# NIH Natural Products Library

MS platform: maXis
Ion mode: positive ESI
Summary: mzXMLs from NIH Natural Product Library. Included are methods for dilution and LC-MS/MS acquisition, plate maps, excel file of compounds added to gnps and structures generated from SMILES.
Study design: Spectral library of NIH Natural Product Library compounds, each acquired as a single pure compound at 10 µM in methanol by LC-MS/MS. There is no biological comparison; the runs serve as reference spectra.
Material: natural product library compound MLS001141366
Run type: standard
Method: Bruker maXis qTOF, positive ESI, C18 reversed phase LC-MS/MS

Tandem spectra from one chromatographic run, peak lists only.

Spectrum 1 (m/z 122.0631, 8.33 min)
mz:106.014; h:14
mz:106.065; h:100
mz:106.086; h:14
mz:107.072; h:39
mz:107.144; h:7
mz:108.071; h:10
mz:118.070; h:15
mz:120.081; h:11

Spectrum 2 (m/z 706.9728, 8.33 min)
mz:224.067; h:21
mz:299.050; h:23
mz:301.065; h:23
mz:341.016; h:23
mz:355.068; h:72
mz:360.044; h:22
mz:361.023; h:32
mz:601.363; h:24
mz:675.004; h:23
mz:703.505; h:40
mz:704.507; h:100
mz:705.059; h:23
mz:705.465; h:42
mz:706.971; h:27

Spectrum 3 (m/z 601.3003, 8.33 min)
mz:158.970; h:62
mz:178.996; h:100
mz:180.000; h:47
mz:189.138; h:66
mz:196.972; h:48
mz:284.303; h:46
mz:299.071; h:44
mz:310.309; h:62
mz:321.280; h:43
mz:505.338; h:43
mz:515.423; h:47
mz:579.357; h:47
mz:598.394; h:57
mz:598.911; h:47

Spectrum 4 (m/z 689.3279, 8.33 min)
mz:106.948; h:78
mz:107.967; h:47
mz:129.980; h:43
mz:146.098; h:47
mz:179.111; h:67
mz:189.013; h:47
mz:216.920; h:100
mz:239.269; h:46
mz:281.054; h:46
mz:285.005; h:48
mz:300.277; h:45
mz:621.428; h:46
mz:686.585; h:48
mz:686.951; h:47

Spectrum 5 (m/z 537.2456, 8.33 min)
mz:139.913; h:71
mz:199.117; h:63
mz:217.059; h:67
mz:224.881; h:67
mz:318.777; h:67
mz:343.284; h:61
mz:369.207; h:71
mz:371.159; h:73
mz:387.242; h:100
mz:391.787; h:73
mz:398.787; h:76
mz:487.298; h:82
mz:535.433; h:82
mz:535.473; h:96

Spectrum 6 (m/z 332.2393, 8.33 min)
mz:117.069; h:13
mz:129.987; h:13
mz:136.111; h:19
mz:216.102; h:22
mz:221.815; h:25
mz:240.268; h:100
mz:247.121; h:15
mz:287.146; h:19
mz:290.172; h:21
mz:315.185; h:23
mz:316.192; h:20
mz:330.159; h:18
mz:330.206; h:14
mz:332.241; h:21

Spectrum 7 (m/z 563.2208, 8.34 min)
mz:120.940; h:78
mz:120.983; h:71
mz:226.949; h:79
mz:269.177; h:71
mz:281.296; h:90
mz:287.146; h:71
mz:378.035; h:84
mz:387.160; h:81
mz:433.848; h:81
mz:447.249; h:86
mz:527.823; h:76
mz:532.029; h:75
mz:532.355; h:81
mz:561.399; h:100

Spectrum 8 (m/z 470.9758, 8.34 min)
mz:116.051; h:59
mz:118.051; h:14
mz:127.980; h:8
mz:128.144; h:15
mz:158.966; h:9
mz:162.037; h:7
mz:172.115; h:100
mz:173.120; h:9
mz:180.042; h:7
mz:204.091; h:12
mz:283.260; h:7
mz:286.037; h:8
mz:365.191; h:9
mz:469.391; h:12

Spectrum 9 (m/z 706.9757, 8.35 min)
mz:150.930; h:31
mz:282.050; h:30
mz:286.005; h:31
mz:288.017; h:33
mz:331.034; h:27
mz:340.043; h:28
mz:355.057; h:36
mz:361.036; h:30
mz:479.251; h:42
mz:591.385; h:45
mz:592.374; h:41
mz:693.334; h:26
mz:703.503; h:100
mz:704.504; h:60

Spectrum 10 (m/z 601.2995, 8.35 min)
mz:158.008; h:57
mz:216.916; h:50
mz:226.954; h:50
mz:229.001; h:45
mz:249.071; h:44
mz:282.812; h:56
mz:412.225; h:46
mz:445.806; h:44
mz:455.817; h:44
mz:597.942; h:60
mz:598.897; h:100
mz:599.394; h:51
mz:599.445; h:65
mz:599.534; h:71

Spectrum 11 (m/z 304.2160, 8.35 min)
mz:113.055; h:17
mz:140.850; h:3
mz:151.145; h:28
mz:197.111; h:28
mz:201.147; h:23
mz:212.239; h:100
mz:213.240; h:20
mz:214.067; h:8
mz:248.136; h:27
mz:272.154; h:27
mz:290.179; h:19

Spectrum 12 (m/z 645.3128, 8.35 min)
mz:111.117; h:32
mz:121.014; h:100
mz:123.010; h:34
mz:139.071; h:33
mz:172.029; h:34
mz:194.968; h:39
mz:226.950; h:45
mz:293.228; h:32
mz:371.172; h:30
mz:391.299; h:36
mz:392.307; h:45
mz:444.370; h:34
mz:619.715; h:37
mz:643.577; h:51

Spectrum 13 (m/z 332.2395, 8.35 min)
mz:103.053; h:31
mz:129.987; h:45
mz:131.959; h:37
mz:151.811; h:22
mz:182.115; h:16
mz:184.108; h:38
mz:223.740; h:12
mz:226.092; h:31
mz:240.268; h:100
mz:289.166; h:32
mz:316.223; h:33

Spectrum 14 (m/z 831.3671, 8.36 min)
mz:179.061; h:37
mz:184.881; h:35
mz:187.072; h:38
mz:267.084; h:52
mz:405.151; h:33
mz:442.321; h:41
mz:496.173; h:36
mz:567.471; h:34
mz:607.337; h:36
mz:608.340; h:42
mz:677.479; h:33
mz:719.461; h:100
mz:721.479; h:52
mz:784.499; h:36

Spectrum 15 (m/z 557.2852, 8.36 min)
mz:129.982; h:55
mz:135.006; h:59
mz:184.888; h:55
mz:262.135; h:46
mz:264.272; h:49
mz:310.214; h:60
mz:322.326; h:48
mz:363.181; h:53
mz:554.306; h:48
mz:554.383; h:100
mz:554.690; h:51
mz:554.872; h:99
mz:555.328; h:58
mz:555.384; h:53

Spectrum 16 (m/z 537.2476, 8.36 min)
mz:133.091; h:50
mz:138.132; h:52
mz:171.067; h:55
mz:184.232; h:54
mz:203.060; h:56
mz:221.966; h:54
mz:260.118; h:59
mz:265.964; h:56
mz:318.784; h:68
mz:385.161; h:54
mz:495.302; h:100
mz:534.649; h:71
mz:535.367; h:54
mz:537.252; h:57

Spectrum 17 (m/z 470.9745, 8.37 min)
mz:113.971; h:6
mz:116.052; h:42
mz:128.135; h:12
mz:163.937; h:6
mz:166.031; h:7
mz:172.114; h:100
mz:173.113; h:11
mz:253.830; h:8
mz:268.029; h:7
mz:316.663; h:7
mz:374.195; h:6
mz:397.163; h:6
mz:467.801; h:7
mz:469.388; h:16

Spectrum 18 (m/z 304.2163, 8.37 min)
mz:212.238; h:100
mz:213.245; h:25
mz:214.787; h:16
mz:238.018; h:38
mz:244.118; h:26
mz:258.235; h:30
mz:271.143; h:15
mz:272.111; h:29
mz:275.151; h:28
mz:290.186; h:14
mz:302.125; h:22

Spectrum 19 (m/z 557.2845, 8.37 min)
mz:128.950; h:42
mz:129.987; h:38
mz:158.961; h:43
mz:170.089; h:44
mz:184.889; h:40
mz:236.066; h:43
mz:299.171; h:41
mz:339.845; h:42
mz:349.168; h:41
mz:531.653; h:41
mz:554.321; h:43
mz:554.374; h:100
mz:554.858; h:42
mz:555.370; h:63

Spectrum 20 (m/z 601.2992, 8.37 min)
mz:137.077; h:65
mz:164.922; h:87
mz:165.975; h:65
mz:214.003; h:67
mz:232.135; h:67
mz:313.156; h:73
mz:365.202; h:67
mz:462.941; h:78
mz:495.535; h:73
mz:539.862; h:65
mz:598.389; h:100
mz:598.612; h:79
mz:598.862; h:75
mz:599.538; h:70

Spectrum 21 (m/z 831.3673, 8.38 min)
mz:135.006; h:31
mz:158.963; h:48
mz:177.093; h:31
mz:190.155; h:36
mz:226.947; h:30
mz:268.081; h:30
mz:320.873; h:32
mz:441.292; h:29
mz:532.401; h:30
mz:599.559; h:30
mz:607.361; h:29
mz:719.467; h:100
mz:720.467; h:45
mz:827.672; h:35

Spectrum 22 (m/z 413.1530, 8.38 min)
mz:99.084; h:71
mz:107.969; h:63
mz:157.012; h:100
mz:172.115; h:63
mz:243.058; h:69
mz:255.988; h:65
mz:261.977; h:71
mz:269.779; h:83
mz:324.330; h:87
mz:344.129; h:87
mz:371.164; h:90
mz:397.175; h:69
mz:398.076; h:94
mz:411.292; h:83

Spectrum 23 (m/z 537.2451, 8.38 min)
mz:95.006; h:63
mz:129.987; h:47
mz:158.963; h:47
mz:195.099; h:49
mz:265.967; h:56
mz:278.793; h:54
mz:298.339; h:52
mz:318.265; h:58
mz:321.141; h:57
mz:495.779; h:53
mz:504.815; h:53
mz:534.332; h:48
mz:535.454; h:100
mz:537.253; h:53

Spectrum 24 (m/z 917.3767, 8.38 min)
mz:158.961; h:50
mz:226.945; h:48
mz:273.071; h:67
mz:287.086; h:69
mz:464.235; h:49
mz:557.258; h:51
mz:633.344; h:52
mz:677.976; h:100
mz:789.999; h:68
mz:857.625; h:58
mz:858.596; h:50
mz:914.669; h:51
mz:914.723; h:57
mz:915.697; h:50

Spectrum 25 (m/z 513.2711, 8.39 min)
mz:165.987; h:49
mz:166.925; h:54
mz:172.116; h:100
mz:174.108; h:51
mz:176.191; h:67
mz:177.112; h:54
mz:318.781; h:49
mz:365.317; h:55
mz:369.092; h:61
mz:449.398; h:55
mz:471.113; h:52
mz:510.580; h:62
mz:511.361; h:54
mz:511.599; h:50

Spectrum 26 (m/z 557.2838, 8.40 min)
mz:135.004; h:100
mz:157.084; h:84
mz:184.208; h:61
mz:197.973; h:72
mz:216.923; h:71
mz:281.124; h:74
mz:453.157; h:72
mz:473.328; h:72
mz:498.815; h:67
mz:526.343; h:71
mz:553.529; h:72
mz:554.347; h:87
mz:554.884; h:66
mz:555.396; h:72

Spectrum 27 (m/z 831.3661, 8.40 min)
mz:158.958; h:43
mz:193.128; h:44
mz:239.099; h:52
mz:265.955; h:36
mz:288.876; h:32
mz:320.847; h:33
mz:355.077; h:31
mz:391.929; h:33
mz:442.284; h:33
mz:607.357; h:41
mz:631.014; h:33
mz:662.451; h:46
mz:719.474; h:100
mz:720.481; h:87

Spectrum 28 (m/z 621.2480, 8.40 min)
mz:115.079; h:38
mz:140.996; h:32
mz:158.966; h:38
mz:265.971; h:42
mz:309.339; h:40
mz:312.322; h:35
mz:339.192; h:34
mz:519.680; h:38
mz:533.330; h:33
mz:561.858; h:35
mz:583.263; h:34
mz:618.444; h:47
mz:619.404; h:56
mz:619.444; h:100

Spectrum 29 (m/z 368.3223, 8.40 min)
mz:100.967; h:59
mz:109.097; h:100
mz:135.006; h:73
mz:139.133; h:86
mz:171.192; h:82
mz:248.061; h:49
mz:284.308; h:67
mz:284.968; h:33
mz:310.110; h:73
mz:312.177; h:67
mz:324.323; h:75
mz:366.222; h:59
mz:366.299; h:94

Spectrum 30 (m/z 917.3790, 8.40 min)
mz:134.999; h:49
mz:182.107; h:54
mz:245.080; h:49
mz:277.112; h:51
mz:305.099; h:70
mz:315.078; h:51
mz:379.236; h:53
mz:545.960; h:54
mz:625.508; h:50
mz:677.982; h:78
mz:745.485; h:55
mz:789.998; h:100
mz:857.594; h:74
mz:858.620; h:50

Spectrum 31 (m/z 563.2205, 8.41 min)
mz:157.194; h:48
mz:158.964; h:88
mz:205.047; h:46
mz:226.956; h:42
mz:261.128; h:51
mz:281.291; h:50
mz:282.304; h:57
mz:359.222; h:42
mz:411.199; h:43
mz:423.183; h:45
mz:489.022; h:41
mz:505.339; h:74
mz:560.393; h:43
mz:561.394; h:100

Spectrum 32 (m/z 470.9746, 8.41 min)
mz:98.975; h:10
mz:113.895; h:10
mz:116.052; h:61
mz:129.987; h:28
mz:158.966; h:10
mz:170.102; h:10
mz:172.055; h:10
mz:172.115; h:100
mz:173.120; h:17
mz:174.114; h:10
mz:265.183; h:10
mz:287.227; h:11
mz:294.190; h:10
mz:469.388; h:73

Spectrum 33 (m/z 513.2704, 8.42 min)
mz:116.056; h:72
mz:158.956; h:68
mz:172.117; h:77
mz:173.082; h:72
mz:173.122; h:77
mz:175.948; h:70
mz:184.887; h:70
mz:263.985; h:75
mz:318.788; h:74
mz:359.221; h:77
mz:426.785; h:67
mz:428.917; h:100
mz:446.193; h:81
mz:511.347; h:95

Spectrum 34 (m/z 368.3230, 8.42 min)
mz:122.098; h:59
mz:131.914; h:52
mz:173.137; h:79
mz:198.116; h:65
mz:199.972; h:58
mz:226.949; h:61
mz:233.933; h:75
mz:249.156; h:66
mz:265.017; h:70
mz:268.114; h:56
mz:282.287; h:76
mz:291.843; h:56
mz:324.324; h:100
mz:324.352; h:62

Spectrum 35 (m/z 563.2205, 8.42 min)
mz:123.941; h:31
mz:140.146; h:30
mz:142.938; h:34
mz:158.965; h:59
mz:184.889; h:33
mz:224.005; h:44
mz:226.978; h:34
mz:282.300; h:36
mz:289.898; h:31
mz:375.181; h:36
mz:460.051; h:33
mz:526.841; h:42
mz:561.292; h:31
mz:561.396; h:100

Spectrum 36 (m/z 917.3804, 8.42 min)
mz:179.968; h:47
mz:252.883; h:77
mz:259.096; h:45
mz:333.093; h:91
mz:352.789; h:50
mz:565.949; h:71
mz:677.967; h:65
mz:750.476; h:46
mz:789.988; h:87
mz:804.583; h:47
mz:857.602; h:100
mz:858.592; h:71
mz:914.660; h:90
mz:915.651; h:60

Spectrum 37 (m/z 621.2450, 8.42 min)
mz:107.967; h:74
mz:135.930; h:62
mz:158.975; h:75
mz:169.048; h:74
mz:226.185; h:66
mz:234.829; h:69
mz:311.286; h:66
mz:319.271; h:100
mz:340.370; h:93
mz:411.130; h:77
mz:475.087; h:64
mz:553.342; h:85
mz:619.414; h:98
mz:619.460; h:80

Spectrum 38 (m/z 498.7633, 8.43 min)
mz:147.082; h:48
mz:158.962; h:100
mz:201.102; h:59
mz:201.173; h:60
mz:226.959; h:49
mz:283.777; h:38
mz:373.160; h:35
mz:374.168; h:34
mz:407.205; h:53
mz:440.219; h:51
mz:441.276; h:49
mz:489.184; h:58
mz:496.834; h:47
mz:497.211; h:43

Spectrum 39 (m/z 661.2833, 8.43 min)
mz:106.946; h:76
mz:129.983; h:93
mz:156.001; h:71
mz:184.881; h:73
mz:225.079; h:88
mz:371.167; h:75
mz:391.315; h:86
mz:423.244; h:73
mz:465.316; h:76
mz:471.100; h:71
mz:472.113; h:78
mz:549.325; h:100
mz:551.315; h:80
mz:601.447; h:71

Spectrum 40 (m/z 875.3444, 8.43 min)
mz:115.149; h:47
mz:226.946; h:72
mz:232.982; h:44
mz:259.098; h:100
mz:265.231; h:55
mz:265.962; h:59
mz:305.094; h:53
mz:323.112; h:85
mz:471.113; h:94
mz:512.383; h:45
mz:760.495; h:63
mz:815.563; h:51
mz:872.620; h:83
mz:873.597; h:67

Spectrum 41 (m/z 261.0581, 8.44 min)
mz:123.039; h:70
mz:160.107; h:61
mz:177.133; h:61
mz:200.110; h:68
mz:202.142; h:39
mz:205.101; h:50
mz:220.087; h:57
mz:231.166; h:77
mz:233.109; h:100
mz:246.125; h:28
mz:247.111; h:57
mz:249.144; h:55
mz:259.127; h:51

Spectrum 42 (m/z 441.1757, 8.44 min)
mz:171.004; h:49
mz:189.018; h:59
mz:287.022; h:30
mz:293.181; h:47
mz:371.057; h:51
mz:371.156; h:46
mz:371.183; h:33
mz:372.165; h:100
mz:439.197; h:24
mz:439.347; h:42

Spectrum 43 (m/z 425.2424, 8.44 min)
mz:128.954; h:67
mz:159.111; h:53
mz:167.051; h:73
mz:215.187; h:100
mz:221.981; h:67
mz:236.039; h:67
mz:311.285; h:58
mz:324.330; h:71
mz:328.285; h:62
mz:357.141; h:73
mz:374.904; h:56
mz:376.327; h:80
mz:409.216; h:53
mz:423.199; h:56

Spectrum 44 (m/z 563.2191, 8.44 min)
mz:116.110; h:52
mz:130.955; h:41
mz:132.986; h:36
mz:158.964; h:58
mz:269.789; h:31
mz:281.278; h:31
mz:301.209; h:37
mz:313.315; h:41
mz:455.261; h:49
mz:465.837; h:32
mz:481.250; h:45
mz:498.037; h:34
mz:560.531; h:34
mz:561.393; h:100

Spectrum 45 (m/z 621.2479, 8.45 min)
mz:168.921; h:34
mz:218.811; h:44
mz:229.999; h:40
mz:269.312; h:45
mz:282.130; h:36
mz:282.889; h:37
mz:309.283; h:31
mz:341.373; h:34
mz:519.313; h:31
mz:584.750; h:36
mz:608.899; h:40
mz:618.421; h:35
mz:619.399; h:82
mz:619.439; h:100

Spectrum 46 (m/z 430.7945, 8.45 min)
mz:139.998; h:95
mz:158.961; h:100
mz:182.895; h:53
mz:184.886; h:76
mz:204.176; h:81
mz:226.955; h:73
mz:252.868; h:71
mz:273.163; h:51
mz:309.283; h:53
mz:311.292; h:51
mz:312.304; h:32
mz:318.095; h:47
mz:362.174; h:51
mz:429.292; h:63

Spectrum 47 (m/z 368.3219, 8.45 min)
mz:125.979; h:87
mz:184.879; h:54
mz:185.128; h:83
mz:212.875; h:77
mz:234.055; h:77
mz:246.215; h:83
mz:275.044; h:60
mz:300.202; h:65
mz:324.318; h:100
mz:326.312; h:94
mz:337.163; h:71
mz:338.138; h:62
mz:338.302; h:56
mz:353.174; h:65

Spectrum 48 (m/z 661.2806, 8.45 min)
mz:129.989; h:68
mz:158.968; h:74
mz:161.055; h:76
mz:193.128; h:76
mz:225.076; h:100
mz:318.884; h:79
mz:371.149; h:77
mz:385.178; h:77
mz:386.194; h:82
mz:474.099; h:70
mz:549.346; h:97
mz:568.321; h:70
mz:586.214; h:70
mz:641.577; h:71

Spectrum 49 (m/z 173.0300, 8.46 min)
mz:128.052; h:56
mz:134.094; h:37
mz:155.068; h:41
mz:156.061; h:44
mz:157.090; h:33
mz:158.079; h:19
mz:158.100; h:75
mz:159.090; h:100
mz:160.100; h:79

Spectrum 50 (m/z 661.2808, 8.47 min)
mz:141.874; h:47
mz:172.115; h:59
mz:190.048; h:35
mz:208.064; h:37
mz:225.073; h:45
mz:226.086; h:52
mz:252.880; h:35
mz:288.146; h:35
mz:358.148; h:48
mz:440.203; h:35
mz:460.308; h:35
mz:496.493; h:38
mz:601.438; h:100
mz:626.897; h:38

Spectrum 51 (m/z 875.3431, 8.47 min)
mz:172.116; h:38
mz:226.948; h:30
mz:233.126; h:29
mz:234.193; h:29
mz:259.096; h:50
mz:287.087; h:41
mz:323.112; h:36
mz:471.104; h:53
mz:703.432; h:36
mz:812.600; h:54
mz:815.557; h:41
mz:839.579; h:26
mz:872.623; h:100
mz:873.618; h:36

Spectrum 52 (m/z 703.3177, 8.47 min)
mz:149.060; h:54
mz:158.962; h:85
mz:179.069; h:51
mz:214.111; h:60
mz:226.950; h:52
mz:233.222; h:57
mz:294.935; h:58
mz:296.900; h:55
mz:362.928; h:84
mz:479.261; h:75
mz:591.384; h:100
mz:700.467; h:51
mz:701.029; h:72
mz:701.482; h:57

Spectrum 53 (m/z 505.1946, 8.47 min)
mz:129.989; h:42
mz:151.094; h:43
mz:184.889; h:44
mz:243.133; h:44
mz:255.072; h:52
mz:256.320; h:49
mz:263.029; h:56
mz:301.216; h:42
mz:340.084; h:46
mz:371.166; h:89
mz:389.196; h:42
mz:437.228; h:100
mz:473.068; h:53
mz:503.542; h:49

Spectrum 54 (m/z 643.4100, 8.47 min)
mz:101.855; h:52
mz:121.013; h:86
mz:137.011; h:50
mz:170.110; h:45
mz:171.035; h:56
mz:226.956; h:44
mz:255.237; h:52
mz:283.262; h:94
mz:284.126; h:49
mz:390.249; h:49
mz:611.418; h:57
mz:611.950; h:48
mz:612.445; h:46
mz:641.432; h:100

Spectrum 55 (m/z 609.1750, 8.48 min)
mz:129.986; h:55
mz:132.988; h:55
mz:168.045; h:45
mz:253.878; h:55
mz:255.222; h:51
mz:283.259; h:85
mz:284.999; h:48
mz:353.350; h:50
mz:371.156; h:53
mz:451.372; h:46
mz:526.970; h:55
mz:542.479; h:48
mz:606.394; h:73
mz:606.430; h:100

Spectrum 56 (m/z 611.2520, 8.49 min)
mz:158.966; h:32
mz:173.158; h:38
mz:175.031; h:29
mz:179.069; h:34
mz:255.232; h:34
mz:268.988; h:41
mz:282.304; h:29
mz:283.053; h:29
mz:304.180; h:33
mz:377.866; h:30
mz:536.631; h:31
mz:607.064; h:32
mz:608.428; h:34
mz:609.339; h:100

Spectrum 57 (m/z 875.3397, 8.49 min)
mz:172.118; h:50
mz:226.950; h:61
mz:259.094; h:55
mz:277.109; h:83
mz:284.824; h:40
mz:305.101; h:100
mz:323.114; h:50
mz:325.127; h:42
mz:471.106; h:75
mz:472.119; h:46
mz:812.601; h:63
mz:815.566; h:71
mz:845.217; h:41
mz:872.609; h:77

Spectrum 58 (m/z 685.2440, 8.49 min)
mz:134.023; h:69
mz:228.126; h:74
mz:230.141; h:70
mz:258.929; h:89
mz:311.296; h:87
mz:312.293; h:79
mz:343.960; h:95
mz:371.160; h:100
mz:381.142; h:74
mz:496.435; h:72
mz:562.038; h:82
mz:577.357; h:82
mz:619.286; h:79
mz:619.454; h:72

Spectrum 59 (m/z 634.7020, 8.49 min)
mz:136.972; h:32
mz:158.961; h:54
mz:184.887; h:30
mz:185.958; h:30
mz:226.950; h:48
mz:227.957; h:33
mz:283.254; h:54
mz:310.324; h:30
mz:310.917; h:32
mz:583.903; h:30
mz:599.370; h:31
mz:599.895; h:32
mz:631.425; h:100
mz:631.595; h:35

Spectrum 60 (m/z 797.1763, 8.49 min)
mz:226.955; h:83
mz:252.880; h:83
mz:265.971; h:82
mz:269.030; h:90
mz:324.901; h:90
mz:375.105; h:75
mz:443.319; h:82
mz:458.848; h:75
mz:460.286; h:75
mz:793.498; h:100
mz:793.553; h:75
mz:794.591; h:75
mz:795.536; h:100
mz:795.655; h:82

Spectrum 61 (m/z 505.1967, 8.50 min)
mz:175.954; h:63
mz:213.794; h:77
mz:233.082; h:47
mz:266.159; h:82
mz:273.170; h:41
mz:366.425; h:51
mz:371.156; h:100
mz:372.162; h:58
mz:393.472; h:48
mz:401.116; h:40
mz:406.391; h:42
mz:437.233; h:53
mz:502.332; h:58
mz:503.371; h:40

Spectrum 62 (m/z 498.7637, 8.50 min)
mz:116.050; h:76
mz:158.966; h:74
mz:161.018; h:63
mz:162.050; h:74
mz:171.064; h:96
mz:191.183; h:91
mz:202.072; h:65
mz:226.949; h:76
mz:253.945; h:69
mz:272.003; h:87
mz:287.177; h:56
mz:371.022; h:67
mz:495.863; h:57
mz:496.333; h:100

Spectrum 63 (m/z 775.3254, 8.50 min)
mz:135.009; h:69
mz:180.101; h:60
mz:221.081; h:54
mz:226.955; h:100
mz:227.954; h:52
mz:265.077; h:75
mz:265.968; h:55
mz:286.011; h:52
mz:291.884; h:70
mz:336.935; h:54
mz:364.997; h:60
mz:439.163; h:53
mz:736.018; h:58
mz:773.466; h:66

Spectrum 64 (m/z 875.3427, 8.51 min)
mz:133.071; h:44
mz:172.114; h:60
mz:241.083; h:53
mz:243.941; h:47
mz:245.083; h:40
mz:265.963; h:52
mz:277.106; h:72
mz:305.103; h:46
mz:446.265; h:41
mz:471.109; h:100
mz:704.449; h:65
mz:815.554; h:59
mz:816.563; h:62
mz:873.616; h:87

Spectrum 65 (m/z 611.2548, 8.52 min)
mz:123.050; h:54
mz:184.889; h:63
mz:225.046; h:54
mz:269.864; h:52
mz:282.274; h:52
mz:283.257; h:57
mz:327.010; h:64
mz:331.042; h:52
mz:579.674; h:56
mz:608.392; h:59
mz:608.732; h:100
mz:609.069; h:70
mz:609.392; h:62
mz:609.518; h:84

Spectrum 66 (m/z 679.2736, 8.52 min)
mz:158.966; h:66
mz:243.931; h:41
mz:252.128; h:44
mz:372.169; h:46
mz:378.857; h:49
mz:462.381; h:50
mz:543.378; h:45
mz:577.907; h:50
mz:581.309; h:47
mz:625.298; h:41
mz:658.080; h:41
mz:676.459; h:48
mz:677.438; h:45
mz:677.488; h:100

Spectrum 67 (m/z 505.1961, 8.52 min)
mz:97.064; h:64
mz:107.967; h:75
mz:108.056; h:64
mz:120.094; h:64
mz:129.985; h:66
mz:132.921; h:72
mz:184.887; h:67
mz:222.115; h:76
mz:236.981; h:64
mz:273.179; h:63
mz:364.355; h:67
mz:371.158; h:72
mz:421.241; h:78
mz:503.338; h:100

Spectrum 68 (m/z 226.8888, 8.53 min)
mz:107.059; h:51
mz:118.969; h:47
mz:143.000; h:52
mz:160.110; h:45
mz:170.089; h:48
mz:171.880; h:53
mz:172.102; h:48
mz:183.097; h:46
mz:185.100; h:58
mz:195.097; h:53
mz:196.118; h:53
mz:197.107; h:100
mz:198.108; h:45
mz:210.114; h:79

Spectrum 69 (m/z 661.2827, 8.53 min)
mz:116.052; h:36
mz:151.076; h:42
mz:161.056; h:97
mz:161.074; h:35
mz:163.075; h:35
mz:225.074; h:100
mz:307.127; h:45
mz:317.180; h:37
mz:478.233; h:42
mz:593.929; h:46
mz:601.427; h:85
mz:602.431; h:58
mz:658.943; h:36
mz:659.489; h:39

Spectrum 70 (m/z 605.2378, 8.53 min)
mz:158.961; h:60
mz:161.062; h:58
mz:166.979; h:67
mz:180.989; h:54
mz:197.092; h:58
mz:197.973; h:58
mz:207.062; h:99
mz:216.934; h:60
mz:281.134; h:100
mz:282.280; h:54
mz:433.269; h:62
mz:568.866; h:81
mz:603.345; h:56
mz:603.400; h:88

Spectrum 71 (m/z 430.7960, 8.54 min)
mz:107.965; h:31
mz:120.027; h:31
mz:133.089; h:37
mz:150.085; h:29
mz:150.102; h:29
mz:153.945; h:33
mz:158.962; h:57
mz:191.177; h:29
mz:226.952; h:31
mz:263.151; h:28
mz:311.294; h:100
mz:364.898; h:37
mz:428.238; h:42
mz:428.339; h:50

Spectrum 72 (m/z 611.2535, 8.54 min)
mz:149.053; h:26
mz:206.114; h:22
mz:214.965; h:23
mz:241.095; h:25
mz:255.233; h:37
mz:283.260; h:40
mz:310.320; h:25
mz:324.151; h:24
mz:336.901; h:24
mz:576.381; h:23
mz:585.881; h:25
mz:586.464; h:24
mz:609.341; h:100
mz:609.429; h:33

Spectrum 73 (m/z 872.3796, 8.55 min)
mz:173.174; h:56
mz:226.948; h:100
mz:242.934; h:56
mz:265.981; h:56
mz:287.091; h:68
mz:298.146; h:95
mz:305.099; h:89
mz:309.997; h:56
mz:323.112; h:99
mz:333.171; h:70
mz:643.401; h:64
mz:700.461; h:66
mz:703.431; h:66
mz:758.705; h:71

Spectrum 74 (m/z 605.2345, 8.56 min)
mz:128.950; h:51
mz:133.064; h:47
mz:161.058; h:96
mz:163.076; h:48
mz:179.072; h:46
mz:207.060; h:88
mz:225.074; h:100
mz:226.949; h:46
mz:299.154; h:50
mz:369.360; h:49
mz:420.101; h:47
mz:433.263; h:47
mz:546.388; h:66
mz:603.406; h:54

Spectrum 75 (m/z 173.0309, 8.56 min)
mz:107.914; h:36
mz:130.048; h:37
mz:130.064; h:40
mz:144.078; h:39
mz:145.070; h:50
mz:146.086; h:29
mz:156.089; h:44
mz:157.069; h:31
mz:157.093; h:35
mz:158.096; h:41
mz:159.087; h:100
mz:160.097; h:11
mz:171.106; h:33

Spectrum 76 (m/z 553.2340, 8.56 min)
mz:122.096; h:22
mz:129.990; h:21
mz:214.965; h:22
mz:243.938; h:19
mz:271.176; h:23
mz:298.345; h:46
mz:313.188; h:22
mz:385.205; h:23
mz:449.496; h:19
mz:452.751; h:22
mz:533.330; h:22
mz:535.607; h:23
mz:550.622; h:100
mz:551.637; h:61

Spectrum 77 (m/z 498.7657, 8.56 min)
mz:104.914; h:50
mz:117.969; h:60
mz:128.959; h:51
mz:158.962; h:100
mz:162.938; h:65
mz:172.115; h:52
mz:184.885; h:56
mz:204.094; h:56
mz:226.137; h:52
mz:255.234; h:76
mz:358.151; h:46
mz:466.309; h:52
mz:495.323; h:45
mz:496.329; h:52

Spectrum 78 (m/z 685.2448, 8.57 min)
mz:212.945; h:47
mz:226.958; h:40
mz:295.256; h:44
mz:371.160; h:38
mz:399.137; h:38
mz:447.241; h:39
mz:468.779; h:39
mz:512.478; h:38
mz:577.377; h:100
mz:641.305; h:39
mz:648.867; h:47
mz:681.464; h:47
mz:681.547; h:40
mz:683.533; h:54

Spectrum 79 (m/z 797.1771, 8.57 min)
mz:188.086; h:51
mz:222.996; h:56
mz:226.961; h:54
mz:252.874; h:62
mz:265.958; h:51
mz:281.068; h:51
mz:290.183; h:55
mz:333.171; h:55
mz:362.935; h:49
mz:420.824; h:56
mz:483.405; h:59
mz:601.506; h:52
mz:794.549; h:53
mz:795.543; h:100

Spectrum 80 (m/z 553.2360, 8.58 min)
mz:158.971; h:31
mz:256.256; h:19
mz:303.931; h:20
mz:318.902; h:18
mz:325.209; h:19
mz:326.391; h:19
mz:442.373; h:18
mz:468.276; h:24
mz:474.711; h:32
mz:511.087; h:21
mz:520.852; h:20
mz:550.620; h:100
mz:551.372; h:32
mz:551.633; h:46

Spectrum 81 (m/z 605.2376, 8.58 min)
mz:117.067; h:38
mz:129.983; h:36
mz:161.066; h:35
mz:179.062; h:31
mz:207.066; h:48
mz:213.035; h:45
mz:226.950; h:100
mz:348.764; h:35
mz:427.892; h:34
mz:529.422; h:34
mz:532.214; h:36
mz:541.358; h:40
mz:568.862; h:34
mz:603.440; h:48

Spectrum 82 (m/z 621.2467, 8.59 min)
mz:107.961; h:70
mz:137.005; h:65
mz:161.025; h:100
mz:282.953; h:71
mz:309.270; h:65
mz:356.883; h:70
mz:416.240; h:71
mz:475.175; h:71
mz:504.816; h:83
mz:591.391; h:70
mz:611.948; h:70
mz:618.879; h:71
mz:619.433; h:84
mz:619.496; h:73

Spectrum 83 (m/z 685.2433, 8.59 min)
mz:226.952; h:57
mz:243.953; h:72
mz:265.974; h:57
mz:297.280; h:92
mz:311.306; h:100
mz:312.312; h:60
mz:359.026; h:63
mz:389.290; h:59
mz:414.763; h:71
mz:465.270; h:68
mz:582.395; h:59
mz:669.428; h:65
mz:679.533; h:72
mz:683.439; h:69

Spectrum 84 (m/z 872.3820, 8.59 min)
mz:113.058; h:17
mz:226.955; h:38
mz:241.088; h:25
mz:259.016; h:17
mz:305.104; h:26
mz:323.109; h:100
mz:363.152; h:26
mz:750.140; h:18
mz:760.500; h:20
mz:812.615; h:25
mz:814.596; h:21
mz:815.559; h:22
mz:870.134; h:18
mz:870.628; h:27

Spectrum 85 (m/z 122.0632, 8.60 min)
mz:101.933; h:10
mz:106.064; h:100
mz:106.121; h:3
mz:107.072; h:49
mz:108.077; h:14
mz:120.081; h:28

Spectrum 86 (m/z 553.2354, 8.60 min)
mz:133.089; h:26
mz:173.083; h:19
mz:184.925; h:23
mz:266.991; h:19
mz:298.345; h:24
mz:382.795; h:22
mz:459.331; h:21
mz:510.075; h:22
mz:530.333; h:20
mz:547.530; h:19
mz:550.482; h:19
mz:550.629; h:100
mz:551.364; h:28
mz:551.634; h:53

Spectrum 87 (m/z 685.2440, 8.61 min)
mz:109.106; h:55
mz:135.009; h:71
mz:184.890; h:64
mz:185.098; h:64
mz:226.959; h:58
mz:229.004; h:61
mz:444.250; h:61
mz:577.366; h:80
mz:629.511; h:67
mz:633.467; h:60
mz:651.070; h:57
mz:664.464; h:67
mz:683.434; h:100
mz:683.443; h:60

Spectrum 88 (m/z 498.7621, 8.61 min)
mz:100.959; h:37
mz:158.961; h:82
mz:159.969; h:37
mz:164.149; h:41
mz:203.111; h:53
mz:226.950; h:100
mz:271.272; h:45
mz:291.059; h:40
mz:292.909; h:48
mz:321.134; h:37
mz:342.268; h:38
mz:455.326; h:38
mz:466.817; h:43
mz:495.337; h:60

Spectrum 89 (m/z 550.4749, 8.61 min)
mz:115.965; h:62
mz:170.937; h:49
mz:194.047; h:50
mz:217.078; h:50
mz:256.977; h:51
mz:294.324; h:47
mz:298.343; h:100
mz:299.362; h:58
mz:371.195; h:47
mz:466.243; h:56
mz:479.301; h:49
mz:481.264; h:65
mz:525.336; h:53
mz:546.366; h:47

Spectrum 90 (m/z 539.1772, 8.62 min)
mz:129.986; h:11
mz:132.986; h:12
mz:148.126; h:10
mz:155.073; h:10
mz:204.085; h:11
mz:310.303; h:10
mz:441.216; h:48
mz:441.259; h:10
mz:442.216; h:11
mz:497.277; h:100
mz:498.283; h:31
mz:499.293; h:17
mz:537.346; h:26
mz:537.389; h:24

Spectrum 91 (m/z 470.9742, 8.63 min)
mz:116.053; h:75
mz:129.986; h:12
mz:158.966; h:12
mz:172.115; h:100
mz:173.125; h:15
mz:174.118; h:13
mz:198.955; h:13
mz:269.008; h:13
mz:270.021; h:13
mz:286.045; h:17
mz:359.241; h:15
mz:391.118; h:14
mz:469.383; h:16
mz:469.435; h:12
